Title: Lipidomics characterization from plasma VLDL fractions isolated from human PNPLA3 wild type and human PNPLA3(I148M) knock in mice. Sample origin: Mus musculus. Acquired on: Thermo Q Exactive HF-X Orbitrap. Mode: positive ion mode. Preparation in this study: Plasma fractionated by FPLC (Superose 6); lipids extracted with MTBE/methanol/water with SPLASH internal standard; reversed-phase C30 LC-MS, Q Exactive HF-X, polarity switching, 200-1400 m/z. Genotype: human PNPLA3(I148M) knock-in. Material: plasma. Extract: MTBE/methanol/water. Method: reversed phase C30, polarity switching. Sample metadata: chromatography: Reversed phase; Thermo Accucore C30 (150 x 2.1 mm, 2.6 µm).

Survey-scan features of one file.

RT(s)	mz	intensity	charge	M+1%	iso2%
1284	867.7424	5.5e5	1	74	-
1286	950.8186	4.4e6	1	67	-
1287	836.7714	2.4e6	1	60	21
1287	914.8182	1.3e6	-	-	-
1290	888.8028	6.1e6	1	61	20
1290	924.8027	3.8e6	1	67	-
1290	810.7557	1.4e6	1	56	21
1290	893.7578	6.8e5	1	71	-
1290	679.5756	6.6e5	1	40	-
1291	707.6069	3.1e6	-	-	-
1291	327.2505	2.2e6	-	-	-
1291	355.2818	8.1e5	-	-	-
1291	273.1670	7.4e5	-	-	-
1292	953.8363	1.1e6	-	-	-
1293	1006.8613	8.9e5	-	-	-
1295	931.7746	7.4e5	-	-	-
1295	215.1255	6.5e5	-	-	-
1296	902.8181	6.5e7	1	64	22
1296	926.8182	1.2e7	1	69	-
1296	907.7728	3.9e6	1	75	23
1296	723.6603	2.9e6	1	49	-
1296	369.3516	1.5e6	1	33	-
1296	915.8217	8.8e5	-	-	-
1296	225.6993	6.0e5	-	-	-
1297	245.1245	4.6e6	-	-	-
1297	231.1089	4.1e6	-	-	-
1297	973.8550	4.0e6	1	56	20
1297	217.1047	1.5e6	-	-	-
1297	603.5350	1.3e6	1	49	-
1297	751.5181	7.1e5	1	46	-
1297	268.0143	6.6e5	-	-	-
1298	876.8026	2.2e8	1	61	20
1298	947.8395	1.3e7	1	65	21
1298	881.7573	1.1e7	1	61	20
1298	900.8024	6.5e6	1	69	-
1298	219.1955	2.0e6	2	19	-
1298	219.2024	1.5e6	-	-	-
1298	219.4463	1.3e6	-	-	-
1298	919.8441	1.1e6	1	47	-
1298	897.7323	1.1e6	1	52	22
1298	943.8446	1.1e6	1	58	52
1298	932.8303	9.8e5	1	67	-
1298	219.4531	9.4e5	-	-	-
1298	918.8470	9.0e5	-	-	-
1298	790.6869	7.0e5	-	-	-
1298	1033.9128	6.2e5	1	61	-
1298	408.3685	5.8e5	-	-	-
1299	411.3513	5.9e5	-	-	-
1299	275.1234	5.1e5	-	-	-
1299	577.5187	2.1e6	1	42	-
1300	850.7869	5.2e7	1	57	18
1300	928.8330	1.7e7	1	65	25
1300	999.8707	9.7e5	1	60	-
1300	933.7878	8.1e5	1	82	-
1301	855.7427	3.4e6	1	59	19
1301	921.8230	3.2e6	1	65	21
1303	714.6189	7.2e5	-	-	-
1304	824.7712	1.2e7	1	60	17
1304	829.7268	9.7e5	1	58	-
1304	895.8087	6.5e5	1	64	-
1305	954.8491	1.4e6	1	65	35
1308	1005.8582	1.3e6	-	-	-
1309	517.2568	5.1e5	-	-	-
1312	890.8187	4.0e6	1	62	19
1312	708.6102	1.6e6	-	-	-
1312	725.6088	1.2e6	-	-	-
1312	721.5860	9.4e5	-	-	-
1312	978.8501	7.7e5	1	66	-
1312	705.6391	5.5e5	-	-	-
1313	408.3087	1.4e6	-	-	-
1313	688.6398	4.9e5	-	-	-
1313	864.8027	2.3e6	1	64	20
1316	343.1728	1.8e6	-	-	-
1317	916.8339	1.3e6	1	67	32
1317	860.8074	9.2e5	1	58	-
1317	952.8344	8.3e5	1	62	-
1318	838.7869	1.2e6	1	75	16
1318	369.3517	1.0e6	1	32	-
1318	690.6191	7.6e5	1	58	-
1320	834.7923	1.3e6	1	65	20
1322	954.8491	1.5e6	1	61	-
1323	904.8342	1.8e7	1	65	22
1323	909.7892	1.5e6	1	61	21
1324	956.8653	4.3e6	1	72	25
1324	975.8710	1.1e6	1	76	24
1325	936.8420	5.4e5	1	80	41
1326	928.8341	1.4e6	1	70	-
1327	878.8184	1.9e7	1	61	20
1327	883.7737	1.3e6	1	63	24
1327	949.8557	1.3e6	1	53	21
1328	930.8495	6.7e6	1	70	21
1328	935.8045	5.8e5	1	41	-
1330	910.8270	1.2e6	1	70	30
1330	852.8026	6.8e6	1	67	21
1330	857.7581	5.9e5	1	60	52
1335	745.6563	6.9e5	-	-	-
1336	376.3187	5.4e5	-	-	-
1337	918.8502	7.8e5	1	71	-
1339	369.3517	2.3e6	1	29	-
1339	892.8340	1.5e6	1	59	18
1339	666.6192	1.0e6	1	59	21
1340	836.8080	1.1e6	1	62	-
1340	944.8650	6.7e5	1	70	-
1342	888.8391	1.4e6	1	67	30
1344	958.8808	1.6e6	-	-	-
1344	866.8180	9.6e5	1	59	-
1344	810.7918	6.0e5	1	57	-
1346	862.8235	2.5e6	1	59	20
1347	932.8653	5.6e6	1	65	26
1348	985.8885	1.0e6	1	45	-
1349	760.6670	6.7e5	-	-	-
1350	964.8688	6.8e5	1	73	29
1351	906.8497	5.3e6	1	65	18
1352	959.8839	1.1e6	-	-	-
1352	310.2353	6.5e5	-	-	-
1353	285.1309	8.5e5	-	-	-
1354	255.1063	9.1e5	-	-	-
1354	250.1778	8.6e5	-	-	-
1355	723.6021	9.9e6	1	48	-
1355	938.8560	9.4e5	1	77	39
1356	880.8338	2.5e6	1	57	20
1356	704.6358	2.4e6	-	-	-
1362	890.8547	1.0e6	-	-	-
1364	311.0452	1.0e6	-	-	-
1364	244.1909	7.3e5	-	-	-
1364	367.3249	7.0e5	-	-	-
1364	474.3906	6.2e5	1	34	-
1364	239.1272	6.2e5	-	-	-
1364	920.8654	5.9e5	-	-	-
1365	685.6249	7.6e6	1	52	-
1365	702.6228	6.7e6	-	-	-
1365	305.2686	2.6e6	-	-	-
1365	438.3791	2.0e6	-	-	-
1365	864.8389	1.9e6	1	64	23
1365	984.8787	1.6e6	-	-	-
1365	916.8701	1.2e6	1	71	25
1365	699.6044	1.2e6	-	-	-
1365	702.6522	1.0e6	-	-	-
1365	666.6593	9.5e5	-	-	-
1365	323.2984	8.3e5	-	-	-
1365	680.6348	8.3e5	-	-	-
1365	282.2791	6.9e5	-	-	-
1365	336.3108	5.7e5	-	-	-
1365	270.2427	5.5e5	-	-	-
1365	304.2494	5.3e5	-	-	-
1366	675.6786	3.3e7	1	50	12
1366	1026.9964	3.1e6	1	75	29
1366	674.6724	2.2e6	-	-	-
1366	663.4543	1.8e6	1	51	-
1366	243.2110	1.7e6	1	20	-
1366	680.4808	1.4e6	1	50	-
1366	257.2264	1.4e6	1	20	-
1366	236.1870	9.9e5	-	-	-
1366	287.2731	8.6e5	-	-	-
1366	259.2421	8.2e5	-	-	-
1366	683.6094	7.5e5	1	58	-
1366	247.2419	7.5e5	-	-	-
1366	203.1796	7.3e5	-	-	-
1366	219.2108	7.3e5	-	-	-
1366	233.2264	6.6e5	-	-	-
1366	229.1946	5.9e5	-	-	-
1366	261.2424	5.3e5	-	-	-
1366	419.3157	5.3e5	-	-	-
1366	201.1640	5.3e5	-	-	-
1367	369.3516	1.7e8	1	30	4
1367	422.3417	4.5e6	1	32	5
1367	338.3416	4.2e6	1	24	-
1367	391.2841	2.1e6	1	27	-
1367	394.3503	2.0e6	-	-	-
1367	410.3479	2.0e6	-	-	-
1367	349.2948	1.8e6	1	19	-
1367	657.5936	1.5e6	1	50	-
1367	215.1799	1.0e6	-	-	-
1367	386.3779	7.7e5	1	31	-
1367	746.7162	6.4e5	1	67	-
1367	669.6355	6.3e5	-	-	-
1367	273.2576	6.2e5	-	-	-
1367	493.4735	5.2e5	1	45	-
1368	701.6198	1.4e7	-	-	-
1368	681.6512	4.6e6	1	52	-
1368	322.2952	3.7e6	-	-	-
1368	228.1960	3.2e6	-	-	-
1368	366.3215	3.2e6	-	-	-
1368	350.3264	1.4e6	1	26	50
1368	436.3574	1.3e6	-	-	-
1368	424.3634	9.0e5	1	32	-
1368	380.3372	8.7e5	1	25	-
1368	303.1801	8.3e5	-	-	-
1368	377.3261	8.1e5	-	-	-
1368	668.6366	7.6e5	-	-	-
1368	718.6472	6.6e5	1	49	-
1368	231.1592	5.4e5	-	-	-
1368	217.1952	5.0e5	-	-	-
1369	226.1802	8.6e5	-	-	-
1369	333.2997	6.4e5	-	-	-
1369	700.6068	5.8e5	-	-	-
1369	213.1962	5.4e5	-	-	-
1369	277.1283	5.0e5	-	-	-
1369	267.1064	6.0e6	1	10	-
1370	960.8962	1.1e6	1	75	24
